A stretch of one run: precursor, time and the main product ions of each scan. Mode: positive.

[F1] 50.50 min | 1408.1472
685.670   26
686.691   29
703.736   968
704.682   999
705.648   148
717.686   33
718.674   46
886.723   584
887.708   824
888.701   127

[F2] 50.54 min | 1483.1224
685.666   23
703.613   515
717.622   28
780.584   795
794.614   86
883.770   21
963.668   999
1423.995   20

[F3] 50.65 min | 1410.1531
98.984   54
125.000   135
184.073   999
185.077   199
186.078   85

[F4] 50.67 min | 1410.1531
686.628   34
703.695   419
704.701   999
705.679   976
706.663   480
707.705   56
718.647   37
719.649   46
720.664   22
886.697   159
887.739   554
888.744   793
889.704   558
890.689   68

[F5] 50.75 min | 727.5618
146.982   120
542.490   129
543.494   357
544.497   961
667.486   209
668.489   999
727.563   177

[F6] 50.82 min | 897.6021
104.094   51
130.113   54
209.093   60
250.837   58
270.993   79
283.019   999
293.698   63
296.033   70
301.981   71
341.310   123
399.352   63
431.388   65
461.313   71
468.837   76
547.537   70
588.578   64
615.536   79
637.517   106
656.191   72
763.590   80
880.966   76

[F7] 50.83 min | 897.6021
283.086   173
293.255   30
341.336   35
509.457   26
615.714   50
616.534   29
623.384   23
628.787   28
637.709   999
638.668   44
639.759   21
642.779   56
703.781   118
712.775   45
774.699   22
784.937   32
811.623   23
839.970   48
862.368   25
879.858   111
884.885   50

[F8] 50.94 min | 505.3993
123.126   29
163.169   23
179.063   21
227.153   24
249.208   32
259.269   31
263.224   109
266.222   51
270.331   247
271.176   31
282.116   30
307.357   35
351.149   25
363.447   36
417.328   32
419.398   22
427.209   28
431.334   33
433.474   135
435.359   25
445.468   35
454.444   22
455.298   36
459.407   28
460.532   131
461.420   46
463.511   23
469.416   29
473.496   23
484.337   29
487.592   693
488.450   999
489.965   31
497.087   129

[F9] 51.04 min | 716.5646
183.993   719
185.011   31
355.315   23
411.426   24
536.559   148
554.689   50
573.620   23
574.687   28
575.524   149
656.397   21
657.707   67
658.620   57
698.570   999
699.571   85
714.987   28

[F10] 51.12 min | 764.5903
95.085   32
109.101   20
184.073   999
185.077   21
203.180   24
337.273   128
579.523   42
623.503   149
666.459   87

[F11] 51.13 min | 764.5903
183.979   124
577.653   24
578.617   34
579.612   196
623.596   999
666.623   84
706.617   683

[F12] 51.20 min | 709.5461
125.000   23
184.073   999
185.077   321
186.078   218
187.081   23

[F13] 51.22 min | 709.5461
184.022   999
185.014   349
186.003   213

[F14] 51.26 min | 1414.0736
706.689   873
707.602   999
708.597   178
720.667   133
721.658   148
722.641   25
889.727   44
890.704   71
1354.151   39

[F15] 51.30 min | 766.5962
125.000   40
146.982   255
184.073   999
185.077   108
186.078   41
561.488   119
583.471   192
625.514   32
668.457   99
707.466   23

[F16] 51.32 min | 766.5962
184.081   150
583.594   158
584.656   22
623.561   34
624.661   85
625.585   631
668.591   164
707.555   999
708.713   712
748.596   56
749.682   34

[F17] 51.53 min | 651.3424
277.270   79
295.271   735
322.029   374
341.325   80
632.981   92
634.276   999

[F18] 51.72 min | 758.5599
183.991   999
184.992   172
185.992   76
281.009   117
298.976   26
341.075   21
355.100   33
429.189   97
503.117   175
604.616   32
698.581   57
699.575   35
740.792   25

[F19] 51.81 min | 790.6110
184.020   167
591.554   21
603.663   31
604.647   55
605.664   332
649.648   133
692.579   69
730.670   43
731.766   44
732.673   999
772.740   33

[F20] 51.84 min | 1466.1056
732.040   23
732.692   773
733.672   999
734.675   330
746.725   87
747.708   147
748.760   38
915.809   47
916.719   55
917.818   23
1406.171   30
1407.155   42

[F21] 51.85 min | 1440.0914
706.715   783
707.684   815
708.663   135
720.712   118
721.689   133
722.754   25
732.729   829
733.698   999
734.672   164
746.694   111
747.692   147
748.667   25
889.712   40
890.763   52
915.745   46
916.741   66
1380.190   70
1381.157   26

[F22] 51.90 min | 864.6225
522.650   62
540.635   999
653.818   85
679.661   92
702.641   158
806.786   126
846.683   45

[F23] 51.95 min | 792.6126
146.982   107
184.073   999
185.076   49
587.503   64
607.556   27
609.486   214
651.526   32
694.476   46
733.477   118

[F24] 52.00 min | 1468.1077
124.999   41
184.073   999
185.077   236
186.077   136
218.158   41
230.049   33
574.706   46
577.618   36
713.967   34
1197.938   42
1304.434   37

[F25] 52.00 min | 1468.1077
732.665   309
733.638   813
734.649   999
735.624   629
736.655   174
746.623   47
747.626   118
748.734   132
749.769   113
750.709   31
916.654   33
917.805   83
918.748   41
919.730   21
1408.086   39
1409.125   60

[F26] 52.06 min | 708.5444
184.073   999
185.077   239
186.078   113

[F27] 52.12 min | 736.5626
125.000   25
184.073   999
185.077   271
186.078   283
187.081   67

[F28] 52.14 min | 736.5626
183.994   999
184.980   268
185.990   260
186.983   64

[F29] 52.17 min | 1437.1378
704.836   36
705.707   589
719.717   33
732.633   999
733.653   25
746.685   90
915.706   944
916.745   29

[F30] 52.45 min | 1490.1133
732.628   898
746.642   137
758.614   999
772.769   144
915.692   53
941.687   57
1431.148   53

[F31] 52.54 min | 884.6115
418.404   77
451.536   195
476.498   324
499.475   107
504.523   245
505.731   129
514.858   108
524.579   267
531.665   84
580.495   217
599.635   148
600.361   125
602.530   123
605.691   201
606.625   98
607.706   74
627.717   113
629.533   123
630.568   132
677.632   82
685.662   92
730.624   103
760.509   96
784.054   109
790.753   103
794.893   152
797.753   74
801.148   137
812.416   103
821.791   96
824.737   999
826.768   237
849.006   77
865.088   136
866.813   462
867.995   116

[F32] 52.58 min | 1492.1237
732.617   819
733.627   931
734.621   240
746.626   110
747.642   118
748.756   34
758.655   806
759.639   999
760.620   307
772.631   91
773.709   140
774.644   39
844.679   27
915.707   38
916.760   68
917.799   28
941.757   37
942.709   76
943.791   26
1431.947   65
1433.093   74

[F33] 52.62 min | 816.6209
184.039   240
605.678   173
617.718   47
629.738   133
630.715   192
631.704   999
675.708   38
718.681   91
757.764   178
758.768   351
798.758   90
799.752   62

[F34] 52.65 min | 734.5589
184.051   999
185.020   264
186.025   104

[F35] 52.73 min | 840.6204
629.643   64
641.693   49
653.611   85
654.652   165
655.624   999
699.650   20
742.633   27
782.600   511
822.719   63

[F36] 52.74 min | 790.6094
183.988   630
309.311   43
524.435   71
591.608   191
603.576   36
604.689   47
605.596   418
649.656   77
692.550   106
730.579   41
731.813   54
732.607   999

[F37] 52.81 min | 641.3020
249.227   37
267.220   643
339.988   223
622.125   30
624.179   999

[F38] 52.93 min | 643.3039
137.138   32
191.237   21
267.262   291
269.319   117
340.018   65
341.230   101
342.119   169
359.355   48
624.526   87
626.240   999

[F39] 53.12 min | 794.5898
183.954   999
185.029   186
185.980   88
392.303   37
403.361   76
505.596   28
575.633   21
605.613   76
606.617   27
607.652   160
608.720   75
609.653   250
611.523   94
614.684   50
635.379   23
636.699   22
651.633   106
652.838   108
653.587   449
671.671   59
696.702   38
706.622   26
734.548   34
735.624   139
736.736   47
741.591   21
748.686   33
751.543   64
776.790   47
783.172   21

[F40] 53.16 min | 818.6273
170.019   42
183.993   654
505.523   33
522.476   46
526.212   35
545.373   64
549.653   44
553.730   33
605.752   170
606.775   279
607.746   999
608.437   64
616.643   32
619.857   115
631.773   84
632.724   62
633.819   787
635.627   128
649.766   225
651.677   46
677.801   102
717.129   74
718.786   42
720.678   454
732.730   58
741.673   32
754.723   51
758.604   87
759.691   850
760.811   786
774.119   42
780.704   284
785.719   49
790.681   98
800.805   284
809.032   39

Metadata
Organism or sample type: Homo sapiens
MS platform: LTQ Orbitrap Velos
Time: 12 hours
Treatment: MERS-CoV delta16 mutant infection
Material: Calu-3 2B4 cells
Method: lipidomics, positive mode
Title: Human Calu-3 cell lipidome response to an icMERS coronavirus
